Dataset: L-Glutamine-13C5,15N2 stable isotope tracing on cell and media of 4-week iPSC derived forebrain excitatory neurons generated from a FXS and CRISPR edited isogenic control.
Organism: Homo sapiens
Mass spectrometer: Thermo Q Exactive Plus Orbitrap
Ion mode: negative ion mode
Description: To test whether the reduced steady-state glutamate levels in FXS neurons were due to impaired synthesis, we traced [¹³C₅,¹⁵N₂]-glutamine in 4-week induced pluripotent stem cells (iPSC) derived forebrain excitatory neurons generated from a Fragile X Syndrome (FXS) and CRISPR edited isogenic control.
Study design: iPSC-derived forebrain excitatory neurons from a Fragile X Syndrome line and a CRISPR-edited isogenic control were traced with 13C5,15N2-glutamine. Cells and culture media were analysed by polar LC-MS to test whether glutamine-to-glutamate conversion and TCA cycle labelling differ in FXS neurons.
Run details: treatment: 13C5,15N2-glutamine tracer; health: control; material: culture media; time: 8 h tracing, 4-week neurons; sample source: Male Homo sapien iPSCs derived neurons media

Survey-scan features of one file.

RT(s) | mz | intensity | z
720 | 119.024 | 1.5e5 | -
720 | 173.046 | 1.5e5 | -
720 | 202.073 | 1.5e5 | -
720 | 146.035 | 1.4e5 | -
720 | 116.024 | 1.2e5 | -
720 | 201.078 | 1.2e5 | -
720 | 214.073 | 1.1e5 | -
720 | 120.019 | 1.1e5 | -
720 | 184.062 | 1.0e5 | -
720 | 210.078 | 9.4e4 | -
720 | 94.003 | 9.0e4 | -
720 | 188.057 | 9.0e4 | -
720 | 213.089 | 8.8e4 | -
720 | 174.066 | 8.5e4 | -
720 | 158.046 | 8.4e4 | -
720 | 200.094 | 8.3e4 | -
720 | 183.067 | 7.8e4 | -
720 | 135.030 | 7.8e4 | -
720 | 160.062 | 7.4e4 | -
720 | 205.073 | 7.2e4 | -
720 | 200.057 | 7.2e4 | -
720 | 158.035 | 7.1e4 | -
720 | 203.093 | 7.1e4 | -
721 | 228.089 | 8.8e4 | 1
722 | 149.046 | 2.0e5 | -
722 | 225.089 | 8.6e4 | -
722 | 80.010 | 8.1e4 | -
723 | 224.916 | 1.1e5 | -
723 | 173.957 | 1.0e5 | -
723 | 208.934 | 7.9e4 | -
725 | 154.946 | 2.9e5 | -
725 | 232.925 | 1.2e5 | -
726 | 122.966 | 8.5e4 | -
731 | 154.069 | 9.0e4 | -
732 | 228.932 | 7.6e4 | -
732 | 181.071 | 7.2e4 | -
733 | 323.146 | 1.2e5 | 1
733 | 158.126 | 8.6e4 | -
736 | 101.023 | 4.9e5 | -
738 | 209.009 | 2.7e5 | 1
741 | 165.018 | 1.6e5 | -
742 | 123.044 | 1.2e5 | -
742 | 154.086 | 9.8e4 | -
744 | 306.066 | 9.7e4 | -
744 | 440.022 | 1.7e5 | 1
745 | 136.051 | 4.4e5 | -
745 | 364.027 | 2.1e5 | 1
745 | 462.005 | 1.3e5 | -
745 | 324.069 | 9.1e4 | -
745 | 446.943 | 7.4e4 | -
745 | 304.058 | 2.8e5 | -
745 | 284.041 | 2.0e5 | 1
745 | 685.098 | 1.2e5 | 1
745 | 308.065 | 8.3e4 | -
745 | 380.030 | 8.1e4 | -
745 | 445.942 | 8.0e4 | -
746 | 419.988 | 1.7e5 | 1
746 | 328.091 | 1.1e5 | -
746 | 444.943 | 8.6e4 | -
746 | 93.000 | 7.8e4 | -
747 | 663.116 | 3.1e5 | 1
747 | 307.069 | 2.0e5 | -
747 | 358.019 | 8.4e4 | -
747 | 441.944 | 7.6e4 | -
748 | 325.080 | 5.4e5 | 1
748 | 216.051 | 4.4e5 | -
748 | 323.073 | 3.8e5 | -
748 | 159.527 | 2.6e5 | -
748 | 324.077 | 2.1e5 | -
748 | 424.037 | 1.3e5 | -
748 | 447.942 | 1.1e5 | -
748 | 305.063 | 1.5e5 | -
749 | 326.076 | 1.8e5 | -
749 | 386.009 | 7.2e4 | -
751 | 121.028 | 4.1e5 | -
752 | 130.050 | 1.4e5 | -
752 | 290.116 | 8.0e4 | -
752 | 229.092 | 7.7e4 | -
752 | 229.073 | 1.9e5 | -
752 | 235.074 | 1.3e5 | -
752 | 247.095 | 9.2e4 | -
754 | 132.019 | 6.8e5 | -
754 | 76.003 | 6.7e5 | -
754 | 98.035 | 5.6e5 | -
754 | 160.062 | 5.5e5 | -
754 | 104.024 | 5.5e5 | -
754 | 109.003 | 5.4e5 | -
754 | 115.014 | 5.2e5 | -
754 | 137.046 | 5.0e5 | -
754 | 100.003 | 4.7e5 | -
754 | 79.029 | 4.1e5 | -
754 | 100.998 | 3.7e5 | -
754 | 84.019 | 3.6e5 | -
754 | 94.040 | 3.0e5 | -
754 | 116.034 | 3.0e5 | -
754 | 127.014 | 3.0e5 | -
754 | 201.089 | 2.8e5 | -
754 | 72.992 | 2.7e5 | -
754 | 115.050 | 2.6e5 | -
754 | 206.068 | 2.6e5 | -
754 | 129.029 | 2.5e5 | -
754 | 181.072 | 2.4e5 | -
754 | 112.003 | 2.4e5 | -
754 | 188.082 | 2.2e5 | -
754 | 85.003 | 2.1e5 | -
754 | 154.025 | 1.9e5 | -
754 | 197.058 | 1.8e5 | -
754 | 181.051 | 1.8e5 | -
754 | 122.043 | 1.7e5 | -
754 | 248.079 | 1.7e5 | -
754 | 187.098 | 1.6e5 | -
754 | 187.081 | 1.6e5 | -
754 | 162.041 | 1.5e5 | -
754 | 163.025 | 1.3e5 | -
754 | 139.061 | 1.3e5 | -
754 | 198.042 | 1.3e5 | -
754 | 241.121 | 1.2e5 | -
754 | 199.098 | 1.2e5 | -
754 | 122.054 | 1.2e5 | -
754 | 140.034 | 1.1e5 | -
754 | 229.109 | 1.0e5 | -
754 | 272.884 | 9.8e4 | -
754 | 234.063 | 9.8e4 | -
754 | 254.116 | 8.9e4 | -
755 | 126.055 | 2.2e5 | -
755 | 168.077 | 1.9e5 | -
755 | 123.066 | 1.5e5 | -
755 | 296.127 | 1.4e5 | -
755 | 99.055 | 1.4e5 | -
755 | 265.057 | 1.1e5 | -
755 | 202.062 | 1.0e5 | -
755 | 287.127 | 7.6e4 | -
755 | 292.096 | 7.1e4 | -
757 | 121.028 | 4.4e5 | -
757 | 239.871 | 7.6e4 | -
758 | 216.928 | 1.5e5 | -
758 | 313.186 | 1.4e5 | -
758 | 319.064 | 1.1e5 | -
758 | 180.957 | 1.1e5 | -
759 | 117.020 | 7.1e5 | -
759 | 136.039 | 1.3e5 | -
759 | 195.905 | 1.1e5 | -
759 | 224.058 | 1.1e5 | -
759 | 143.045 | 1.1e5 | -
759 | 158.126 | 8.2e4 | -
759 | 271.132 | 8.1e4 | -
759 | 230.088 | 7.3e4 | -
761 | 136.948 | 8.0e4 | -
762 | 125.023 | 9.9e4 | -
762 | 207.052 | 9.8e4 | -
764 | 121.028 | 4.8e5 | -
764 | 158.943 | 1.5e5 | -
764 | 185.154 | 1.4e5 | -
764 | 146.024 | 9.7e4 | -
765 | 173.957 | 1.5e5 | -
765 | 122.966 | 8.1e4 | -
767 | 224.916 | 1.1e5 | -
767 | 236.870 | 7.2e4 | -
768 | 74.992 | 1.8e5 | -
768 | 263.105 | 8.0e4 | -
770 | 212.094 | 7.7e5 | -
770 | 149.035 | 7.6e5 | -
770 | 204.089 | 7.6e5 | -
770 | 196.062 | 7.5e5 | -
770 | 200.094 | 7.5e5 | -
770 | 115.014 | 7.5e5 | -
770 | 177.041 | 7.5e5 | -
770 | 162.030 | 7.4e5 | -
770 | 217.073 | 7.3e5 | -
770 | 156.056 | 7.2e5 | -
770 | 189.041 | 7.0e5 | -
770 | 151.061 | 6.9e5 | -
770 | 218.068 | 6.8e5 | -
770 | 169.051 | 6.7e5 | -
770 | 142.040 | 6.7e5 | -
770 | 255.100 | 6.7e5 | -
770 | 164.082 | 6.7e5 | -
770 | 112.039 | 6.6e5 | -
770 | 232.084 | 6.6e5 | -
770 | 191.093 | 6.6e5 | -
770 | 190.062 | 6.5e5 | -
770 | 174.078 | 6.5e5 | -
770 | 211.073 | 6.5e5 | -
770 | 155.035 | 6.5e5 | -
770 | 127.050 | 6.4e5 | -
770 | 135.067 | 6.4e5 | -
770 | 119.060 | 6.4e5 | -
770 | 219.088 | 6.3e5 | -
770 | 158.071 | 6.2e5 | -
770 | 243.100 | 6.2e5 | -
770 | 162.078 | 6.2e5 | -
770 | 176.057 | 6.1e5 | -
770 | 143.035 | 6.1e5 | -
770 | 172.051 | 6.1e5 | -
770 | 154.061 | 6.1e5 | -
770 | 100.039 | 6.0e5 | -
770 | 230.105 | 5.9e5 | -
770 | 185.046 | 5.9e5 | -
770 | 244.084 | 5.7e5 | -
770 | 97.003 | 5.7e5 | -
770 | 242.105 | 5.6e5 | -
770 | 213.078 | 5.6e5 | -
770 | 199.073 | 5.6e5 | -
770 | 176.082 | 5.5e5 | -
770 | 180.077 | 5.5e5 | -
770 | 76.987 | 5.4e5 | -
770 | 229.084 | 5.3e5 | -
770 | 240.089 | 5.3e5 | -
770 | 182.056 | 5.0e5 | -
770 | 226.073 | 4.9e5 | -
770 | 237.089 | 4.8e5 | 1
770 | 115.029 | 4.8e5 | -
770 | 153.030 | 4.7e5 | -
770 | 182.046 | 4.7e5 | -
770 | 188.093 | 4.7e5 | -
770 | 126.030 | 4.6e5 | -
770 | 207.088 | 4.6e5 | -
770 | 212.057 | 4.6e5 | -
770 | 165.041 | 4.6e5 | -
770 | 170.046 | 4.6e5 | -
770 | 168.041 | 4.5e5 | -
770 | 117.045 | 4.5e5 | -
770 | 144.019 | 4.4e5 | -
770 | 230.068 | 4.4e5 | -
770 | 123.030 | 4.3e5 | -
770 | 141.030 | 4.2e5 | -
770 | 119.035 | 4.2e5 | -
770 | 223.074 | 4.2e5 | -
770 | 174.041 | 4.2e5 | -
770 | 194.056 | 4.2e5 | -
770 | 220.084 | 4.2e5 | -
770 | 239.105 | 4.1e5 | 1
770 | 246.100 | 4.1e5 | -
770 | 215.093 | 4.1e5 | -
770 | 253.085 | 4.1e5 | -
770 | 267.100 | 4.1e5 | -
770 | 155.045 | 4.0e5 | -
770 | 141.020 | 3.9e5 | -
770 | 180.041 | 3.8e5 | -
770 | 186.067 | 3.8e5 | -
770 | 192.077 | 3.7e5 | -
770 | 215.057 | 3.7e5 | -
770 | 139.014 | 3.7e5 | -
770 | 93.045 | 3.7e5 | -
770 | 141.066 | 3.6e5 | -
770 | 227.068 | 3.6e5 | -
770 | 146.046 | 3.6e5 | -
770 | 258.100 | 3.6e5 | -
770 | 197.083 | 3.5e5 | -
770 | 257.116 | 3.5e5 | -
770 | 231.089 | 3.5e5 | -
770 | 174.030 | 3.5e5 | -
770 | 215.068 | 3.3e5 | -
770 | 126.019 | 3.2e5 | -
770 | 164.057 | 3.2e5 | -
770 | 112.003 | 3.2e5 | -
770 | 242.068 | 3.2e5 | -
770 | 168.077 | 3.2e5 | -
770 | 178.073 | 3.2e5 | -
770 | 231.100 | 3.2e5 | -
770 | 188.046 | 3.1e5 | -
770 | 149.082 | 3.1e5 | -
770 | 227.105 | 3.1e5 | -
770 | 251.105 | 3.1e5 | -
770 | 218.104 | 3.1e5 | -
770 | 221.068 | 3.1e5 | -
770 | 187.073 | 3.1e5 | -
770 | 257.079 | 3.1e5 | -
770 | 269.116 | 3.0e5 | -
770 | 108.032 | 3.0e5 | -
770 | 167.057 | 3.0e5 | -
770 | 234.100 | 3.0e5 | -
770 | 256.084 | 2.9e5 | -
770 | 217.084 | 2.9e5 | -
770 | 224.094 | 2.9e5 | -
770 | 167.045 | 2.9e5 | -
770 | 192.088 | 2.9e5 | -
770 | 282.111 | 2.9e5 | -
770 | 259.095 | 2.8e5 | -
770 | 285.111 | 2.8e5 | -
770 | 252.100 | 2.8e5 | -
770 | 271.095 | 2.8e5 | -
770 | 125.071 | 2.8e5 | -
770 | 204.052 | 2.8e5 | -
770 | 186.041 | 2.8e5 | -
770 | 238.073 | 2.8e5 | -
770 | 254.105 | 2.8e5 | -
770 | 85.003 | 2.7e5 | -
770 | 96.044 | 2.7e5 | -
770 | 192.041 | 2.6e5 | -
770 | 268.096 | 2.6e5 | -
770 | 127.014 | 2.6e5 | -
770 | 211.062 | 2.6e5 | -
770 | 197.046 | 2.5e5 | -
770 | 137.071 | 2.5e5 | -
770 | 101.034 | 2.5e5 | -
770 | 281.116 | 2.5e5 | -
770 | 273.111 | 2.5e5 | -
770 | 198.041 | 2.4e5 | -
770 | 129.045 | 2.4e5 | -
770 | 222.078 | 2.4e5 | -
770 | 235.083 | 2.3e5 | -
770 | 204.077 | 2.3e5 | -
770 | 238.085 | 2.3e5 | -
770 | 73.016 | 2.3e5 | -
770 | 245.079 | 2.3e5 | -
770 | 252.089 | 2.3e5 | -
770 | 201.041 | 2.3e5 | -
770 | 294.111 | 2.2e5 | -
770 | 256.095 | 2.2e5 | -
770 | 165.030 | 2.2e5 | -
770 | 195.067 | 2.2e5 | -
770 | 260.079 | 2.2e5 | -
770 | 152.082 | 2.2e5 | -
770 | 170.072 | 2.2e5 | -
770 | 283.095 | 2.2e5 | -
770 | 219.052 | 2.1e5 | -
770 | 225.078 | 2.1e5 | -
770 | 270.100 | 2.1e5 | -
770 | 103.029 | 2.1e5 | -
770 | 270.111 | 2.1e5 | -
770 | 280.095 | 2.1e5 | -
770 | 308.127 | 2.1e5 | -
770 | 209.068 | 2.1e5 | -
770 | 233.068 | 2.0e5 | -
770 | 226.084 | 2.0e5 | -
770 | 233.104 | 2.0e5 | -
770 | 312.122 | 2.0e5 | -
770 | 250.085 | 2.0e5 | -
770 | 181.051 | 2.0e5 | -
770 | 249.090 | 2.0e5 | -
770 | 226.110 | 2.0e5 | -
770 | 261.111 | 2.0e5 | -
770 | 299.127 | 1.9e5 | -
770 | 203.068 | 1.9e5 | -
770 | 278.116 | 1.9e5 | -
770 | 256.121 | 1.9e5 | -
770 | 244.120 | 1.9e5 | -
770 | 265.085 | 1.8e5 | -
770 | 272.116 | 1.8e5 | -
770 | 266.116 | 1.8e5 | -
770 | 214.109 | 1.8e5 | -
770 | 279.100 | 1.8e5 | -
770 | 262.095 | 1.7e5 | -
770 | 240.100 | 1.7e5 | -
770 | 243.089 | 1.7e5 | -
770 | 215.105 | 1.7e5 | -
770 | 298.106 | 1.7e5 | -
770 | 224.058 | 1.7e5 | -
770 | 247.084 | 1.7e5 | -
770 | 227.057 | 1.6e5 | -
770 | 179.093 | 1.6e5 | -
770 | 253.121 | 1.6e5 | -
770 | 139.061 | 1.6e5 | -
770 | 245.068 | 1.6e5 | -
770 | 250.094 | 1.6e5 | -
770 | 274.095 | 1.6e5 | -
770 | 269.080 | 1.6e5 | -
770 | 228.052 | 1.6e5 | -
770 | 276.101 | 1.5e5 | -
770 | 264.101 | 1.5e5 | -
770 | 266.080 | 1.5e5 | -
770 | 260.116 | 1.5e5 | -
770 | 284.127 | 1.5e5 | -
770 | 245.115 | 1.5e5 | -
770 | 249.099 | 1.5e5 | -
770 | 272.079 | 1.5e5 | -
770 | 199.098 | 1.5e5 | -
770 | 234.063 | 1.4e5 | -
770 | 275.090 | 1.4e5 | -
770 | 313.106 | 1.4e5 | -
770 | 254.080 | 1.4e5 | -
770 | 297.111 | 1.4e5 | -
770 | 283.132 | 1.4e5 | -
770 | 244.095 | 1.4e5 | -
770 | 265.121 | 1.4e5 | -
770 | 248.115 | 1.4e5 | -
770 | 300.122 | 1.4e5 | -
770 | 266.105 | 1.4e5 | -
770 | 301.106 | 1.3e5 | -
770 | 245.104 | 1.3e5 | -
770 | 309.122 | 1.3e5 | -
770 | 287.090 | 1.3e5 | -
770 | 232.120 | 1.3e5 | -
770 | 314.138 | 1.3e5 | -
770 | 286.106 | 1.3e5 | -
770 | 276.110 | 1.2e5 | -
770 | 311.127 | 1.2e5 | -
770 | 238.109 | 1.2e5 | -
771 | 239.069 | 2.1e5 | -
771 | 246.063 | 1.1e5 | -
771 | 306.111 | 9.5e4 | -
771 | 236.079 | 8.5e4 | -
771 | 320.127 | 7.8e4 | -
771 | 233.079 | 7.4e4 | -
771 | 310.106 | 7.4e4 | -
774 | 96.959 | 1.0e5 | -
775 | 117.019 | 2.8e5 | -
775 | 170.996 | 1.5e5 | -
775 | 233.068 | 8.3e4 | -
